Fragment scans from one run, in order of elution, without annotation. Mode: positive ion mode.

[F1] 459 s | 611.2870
strong (>30%): 179.0407 182.0976 228.1652 309.2154 423.1955 478.2058 492.3651 494.8898 520.2173 583.8018 594.2190 594.3096
medium (5-30%): 193.0930 243.8672 270.0580 350.2692 444.2683 565.1138

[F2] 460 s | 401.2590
strong (>30%): 83.0926 91.0633 159.0165 289.0864 289.1902 297.1717 297.1828 305.1976 320.0977 345.8622 355.1986 355.2178 361.2081
medium (5-30%): 129.0997 275.1377 295.1538 311.1455 361.1622

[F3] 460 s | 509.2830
strong (>30%): 113.1158 147.0576 166.1266 177.1205 209.1024 213.1977 236.2824 263.0816 265.1299 269.1046 286.7141 288.1062 380.1357 386.2322 399.1444 412.2581 420.2179 449.3369

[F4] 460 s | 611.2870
strong (>30%): 611.2958
medium (5-30%): 127.0756 276.1952 277.1813 375.2161 389.0782 392.2457 413.1805 423.1900 423.2115 484.2082 494.1438 511.1401 532.2277 565.1542 576.4158 594.2864 597.3582

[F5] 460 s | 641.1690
strong (>30%): 229.0505 229.0706 435.1055
medium (5-30%): 167.0207 207.0728 230.0543 269.0980 269.1088 284.0745 406.0886 410.1056 413.1161 436.1187 473.2360 485.3726 497.3791 548.8312 613.2995

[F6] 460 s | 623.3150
strong (>30%): 158.0756 338.2399 380.1989 383.0805 460.2445 495.2073 512.2918 537.7819 540.2906 569.8335 587.2606 594.3013 594.3253 595.8083 614.8248
medium (5-30%): 398.1123 425.2266 451.1965

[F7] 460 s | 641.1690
strong (>30%): 207.0729 229.0459 229.0656 413.1230
medium (5-30%): 171.0984 202.0563 229.0811 270.1035 414.1301 415.2610 423.6552 433.2413 435.1031 435.1200 439.8651 490.2737 593.1088 610.3242

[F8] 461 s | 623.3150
strong (>30%): 213.0079 401.7401 487.1994 503.1902 540.9597 594.3155
medium (5-30%): 98.0628 208.0695 320.6702 343.1774 414.3207 509.2972 525.3135 578.0304 582.3091 605.3055 606.3381 616.3680

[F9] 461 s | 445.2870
strong (>30%): 110.0625 127.0729 202.0899 251.0977 259.1346 261.8759 286.1486 299.2057 316.1861 326.1365 341.2043 363.0529 395.3470 399.1649 408.3101 418.2090 427.2128 437.2738

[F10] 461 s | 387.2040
strong (>30%): 150.1349 219.1516 235.1208 245.1984 283.2005 305.8898 327.2095 329.2014
medium (5-30%): 81.0679 123.0538 151.0803 153.0910 187.1186 233.0858 243.1254 347.1744 347.2063 370.2248

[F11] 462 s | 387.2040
strong (>30%): 137.0586 207.1436 244.0960 285.0851 305.8977 351.2153
medium (5-30%): 174.0556 205.0559 260.2331 263.1660 271.8407 285.1545 288.2051 302.2314 305.2552 305.8848 351.1651 370.3360

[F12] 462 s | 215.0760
strong (>30%): 91.0536 128.0626 129.0692 141.0699 154.0755 154.0835
medium (5-30%): 79.0549 81.0704 105.0362 115.0513 127.0564 137.0638 142.0750 143.0848 152.0646 153.0705 155.0870 169.0999

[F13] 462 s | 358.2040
strong (>30%): 111.0073 129.0187 139.0089
medium (5-30%): 125.0490 131.0858 138.9933 139.0024 197.1109 199.1163 209.0703 213.0912 214.1622 229.9665 230.0141 232.1343 259.1324 317.1151 322.3941

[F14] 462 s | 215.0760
strong (>30%): 91.0548 128.0620 129.0703 141.0698 154.0782 169.0998
medium (5-30%): 77.0398 81.0714 105.0340 117.0701 137.0581 142.0769 143.0860 152.0633 153.0699 155.0804 167.0874 182.0728

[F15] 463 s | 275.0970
strong (>30%): 105.0335
medium (5-30%): 77.0392 137.0601 169.1011
weak (<5%): 106.0379 143.0881 173.0609

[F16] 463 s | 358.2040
strong (>30%): 111.0102 129.0195 139.0025
medium (5-30%): 55.0519 100.1100 115.1001 121.0272 128.9993 157.0137 183.0006 185.0876 219.1228 274.0541 294.1998 302.1785 317.2216 317.2393 338.2136

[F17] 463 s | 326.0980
strong (>30%): 105.0334 173.0543 253.0536
medium (5-30%): 105.0406 169.1060 171.1125 171.1217 215.1109 243.1143 253.0682 254.0537 281.0587 296.1156 313.0781
weak (<5%): 106.0377 197.0951 223.0785 257.1207

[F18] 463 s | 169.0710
strong (>30%): 115.0554 141.0716 153.0711 154.0783
medium (5-30%): 127.0577 128.0627 129.0709 142.0739 152.0632 155.0803
weak (<5%): 91.0558 151.0560

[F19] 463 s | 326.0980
strong (>30%): 105.0330 173.0544 253.0542 313.0782
medium (5-30%): 77.0395 157.0395 164.0495 171.1197 197.0966 215.1122 243.1025 254.0562 254.0689 280.1004 281.0501 282.0509 285.0847 296.1154

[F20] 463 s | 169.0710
strong (>30%): 115.0527 141.0715 153.0698 154.0776
medium (5-30%): 91.0566 115.0584 127.0541 128.0608 129.0700 142.0738 151.0579 152.0638
weak (<5%): 155.0774

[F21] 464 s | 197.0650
strong (>30%): 141.0701 153.0717 154.0802 178.0795 179.0860 181.0650 182.0722
medium (5-30%): 79.0567 115.0534 128.0652 129.0683 129.0768 152.0693 155.0786 169.0967 179.1029 180.0907 181.0746

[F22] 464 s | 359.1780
strong (>30%): 129.0191 139.0029
medium (5-30%): 111.0082 111.0160 157.0128 185.0870
weak (<5%): 130.0219 185.0801

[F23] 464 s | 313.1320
strong (>30%): 106.0341 107.0728 180.0774 193.1049 253.1414 263.1327 281.1384 296.2398
medium (5-30%): 95.0843 107.0671 108.0780 184.0894 203.1653 253.0649 254.1422 272.1698 281.1227 282.1418

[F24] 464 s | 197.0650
strong (>30%): 115.0556 141.0696 153.0692 154.0783 178.0829 179.0860 181.0680 182.0706
medium (5-30%): 91.0510 128.0605 152.0574 152.0663 153.0778 178.0723 180.0932 181.0604 182.0813 183.0753

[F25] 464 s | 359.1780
strong (>30%): 129.0185 139.0023
medium (5-30%): 111.0092 140.0029 157.0141 185.0826

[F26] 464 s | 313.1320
strong (>30%): 94.0602 107.0685 193.1066 194.1134 211.0995 253.1337 253.1451 254.1494 257.1181 263.1303 263.1407 296.1823 296.2085
medium (5-30%): 134.0991 249.1242 273.1331 281.1366 296.2443

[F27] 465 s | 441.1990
strong (>30%): 271.1390 355.2262 400.2105
medium (5-30%): 130.0862 149.1322 161.1381 201.0534 213.0613 227.0580 281.2270 299.1711 307.0778 319.1997 327.2135 327.2359 362.3226 400.1887 402.1616

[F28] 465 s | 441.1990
strong (>30%): 355.2289
medium (5-30%): 93.0790 123.1156 125.0635 138.9994 140.0767 163.1492 203.1023 207.0719 257.1477 309.2329 319.2093 327.2291 345.1461 355.2088 400.2158 401.2107 401.2303

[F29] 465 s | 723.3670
strong (>30%): 723.3706
medium (5-30%): 492.2419
weak (<5%): 354.1807 416.2882 477.0766 516.8023 596.4727 599.9746 619.2891 622.9933 638.7783 645.9822 650.1810 677.3521 682.3850 682.9285 688.3680 706.8803

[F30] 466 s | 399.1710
strong (>30%): 297.1329 327.1415 343.1372
medium (5-30%): 267.1219 271.0790 283.1171 328.1469
weak (<5%): 344.1435

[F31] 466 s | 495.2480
strong (>30%): 387.2155
medium (5-30%): 388.2135

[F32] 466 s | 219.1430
strong (>30%): 203.1443
medium (5-30%): 79.0550 79.0600 93.0685 105.0719 119.0802 119.0872 121.1009 128.0641 131.0907 133.0994 141.0150 145.1086 147.1190 161.0919 161.1331 175.1502 187.1060

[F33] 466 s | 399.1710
strong (>30%): 327.1411
medium (5-30%): 267.1207 271.0783 283.1156 297.1319 328.1434 343.1379

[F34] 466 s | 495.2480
strong (>30%): 387.2138
medium (5-30%): 351.2083 387.2302 388.2208

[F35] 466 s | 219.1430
strong (>30%): 133.1005 203.1453
medium (5-30%): 105.0742 119.0831 119.0901 121.1027 131.0923 147.1171 160.1230 160.1342 161.0970 161.1368 173.0918 185.1327 187.0508 188.1215 189.1343 204.1452

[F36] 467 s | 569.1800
strong (>30%): 164.1469 189.0554 200.1246 253.0850 287.1249 305.0695 345.1309 388.6609 398.1088 415.7016 415.9443 441.9902 487.9893 511.1513 532.2552 534.3090 552.7996 558.8430

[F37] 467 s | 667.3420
strong (>30%): 253.1459 269.1465 277.2187 300.2451 345.0544 345.1860 350.1214 357.1902 374.1813 387.6525 396.0687 444.1463 457.2534 459.7346 480.2110 560.8082 589.3443 607.3425

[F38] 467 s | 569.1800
strong (>30%): 112.0794 174.0567 207.0719 225.9160 244.8571 265.1100 345.1326 346.1353 351.0650 385.2129 474.2342 483.1253 486.2188 511.1653 514.6000 528.3046 541.2844 561.2198

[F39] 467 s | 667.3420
strong (>30%): 165.1298 255.0851 329.1547 368.1042 453.1232 485.2352 494.1247 546.1474 569.9998 582.3240 585.1300 638.3548 638.8387 641.8633 644.3292 645.3240 658.8624
medium (5-30%): 305.1648

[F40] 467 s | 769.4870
strong (>30%): 769.4948
weak (<5%): 167.0731 211.0626 391.1172 460.9338 472.2273 477.7560 483.1708 485.1516 495.7097 554.1605 568.8445 644.2154 683.0980 684.4359 711.3801 723.2568 728.2635

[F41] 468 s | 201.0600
strong (>30%): 115.0562 129.0705 153.0711 154.0809 155.0859
medium (5-30%): 77.0414 91.0532 115.0619 116.0651 127.0528 127.0597 128.0584 128.0674 141.0691 142.0773 156.0849 156.0916
weak (<5%): 165.0724

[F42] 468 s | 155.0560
strong (>30%): 115.0563 127.0568 128.0627 153.0725
medium (5-30%): 77.0434 78.0406 115.0478 116.0567 126.0490 128.0543 128.0775 129.0647 129.0738 151.0539 152.0558 152.0644
weak (<5%): 114.0493 141.0677

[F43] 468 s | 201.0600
strong (>30%): 128.0631 129.0706 153.0711 155.0863
medium (5-30%): 77.0418 91.0543 115.0535 115.0623 127.0519 127.0582 130.0772 141.0698 142.0782 154.0770 156.0871 156.1012
weak (<5%): 117.0720

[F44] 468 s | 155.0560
strong (>30%): 115.0543 127.0549 128.0620 129.0683 152.0666 153.0706
medium (5-30%): 72.9381 77.0410 78.0490 116.0551 126.0433 152.0552 152.1164
weak (<5%): 99.0431 139.0557 151.0529

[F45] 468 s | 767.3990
strong (>30%): 767.3915
medium (5-30%): 177.1262 589.2334 621.2106 692.3585 695.2936 737.1932
weak (<5%): 345.1835 364.1091 398.4893 400.2071 424.3768 437.1269 461.1758 583.2315 650.9378 658.9406 667.2062

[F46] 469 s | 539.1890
strong (>30%): 281.1007 367.1297 367.1428 453.1722
medium (5-30%): 195.0605 367.1619 368.1370 454.1866
weak (<5%): 368.1487

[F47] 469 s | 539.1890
strong (>30%): 281.1019 367.1384 453.1687
medium (5-30%): 195.0605 368.1381 403.1429 453.1852
weak (<5%): 282.1006 454.1852 457.2643

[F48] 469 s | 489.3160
strong (>30%): 150.0234 193.1279 231.0944 245.1157 292.0893 305.0923 330.1747 338.1893 343.1987 346.2956 393.0605 403.2498 419.2414 432.2964 449.1572 455.2278 464.7663 471.2741

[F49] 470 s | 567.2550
strong (>30%): 295.1325
medium (5-30%): 296.1369

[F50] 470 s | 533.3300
strong (>30%): 123.0484 155.0730 157.0788 243.1140 252.1344 289.1205 302.0494 314.9644 366.1745 389.2095 409.9405 415.1288 424.2137 467.7160 497.3118 502.7666 516.7296 533.3338

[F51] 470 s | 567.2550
strong (>30%): 295.1327
medium (5-30%): 296.1371

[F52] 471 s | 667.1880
strong (>30%): 215.0882 215.0957 265.1052 295.1288 327.8911 389.1962 453.1238 577.2479 585.2228 614.8860 648.0607 650.3519 651.3698
medium (5-30%): 133.0689 315.1453 368.7293 412.2241 531.2818

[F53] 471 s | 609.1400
strong (>30%): 265.1081 568.2701
medium (5-30%): 163.0710 179.0399 207.0674 266.1180 279.2034 289.9614 295.1379 299.1942 435.1243 471.1520 471.1873 472.1782 472.2013 568.2336 568.3042 569.2908

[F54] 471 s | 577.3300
strong (>30%): 112.1169 119.0855 152.0046 155.0709 194.0635 245.2074 289.1172 328.8455 346.1206 398.8775 400.4140 403.7139 459.1506 485.2588 493.2908 502.2951 505.3273 518.0764

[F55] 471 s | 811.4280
strong (>30%): 811.4285
weak (<5%): 295.1370 298.1350 404.1703 481.2437 501.2941 525.2573 539.1927 561.6439 568.2964 599.2761 603.6885 610.3229 661.3803 675.7815 709.9976 795.4464 802.4873

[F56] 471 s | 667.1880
strong (>30%): 265.1258 295.1367 339.1101 390.6585 446.7723 538.1142 551.3711 636.8566 650.8740
medium (5-30%): 299.2734 305.1522 350.1627 361.1222 401.1808 453.1249 472.1751 589.9482 638.3414

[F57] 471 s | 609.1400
strong (>30%): 179.0269 179.0397 241.1225 265.1076 296.1389 329.1251 385.0925 471.1712 496.3223 565.2754 568.2856 568.3126 569.2638 570.2982
medium (5-30%): 227.1580 551.1189 567.2948 601.2007

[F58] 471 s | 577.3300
strong (>30%): 199.1415 289.1240 292.1557 295.1289 305.1154 369.1554 505.3299 549.2744
medium (5-30%): 99.0794 133.0894 180.1170 336.7389 345.1713 363.1108 386.1865 451.0051 462.2416 559.3290

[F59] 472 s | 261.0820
strong (>30%): 105.0351 131.0498 155.0855 155.0922 159.0447
medium (5-30%): 115.0553 129.0685 142.0769 145.0681 153.0655 153.0772 154.0788 157.0977 157.1035 159.0538 160.0449 168.0592 233.1190

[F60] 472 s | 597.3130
strong (>30%): 173.0794 210.1117 234.1819 258.8319 300.2135 320.1562 346.1167 423.1754 537.2479 539.2788 557.1544 557.1739 557.2336 576.9425 580.2486
medium (5-30%): 125.0162 259.1356 409.2221

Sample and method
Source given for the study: cover crops
Preparation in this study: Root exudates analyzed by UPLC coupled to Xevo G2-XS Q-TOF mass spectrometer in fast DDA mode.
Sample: material: root exudate
Title: CoverCrop RootExudates LCMS/MS DDA
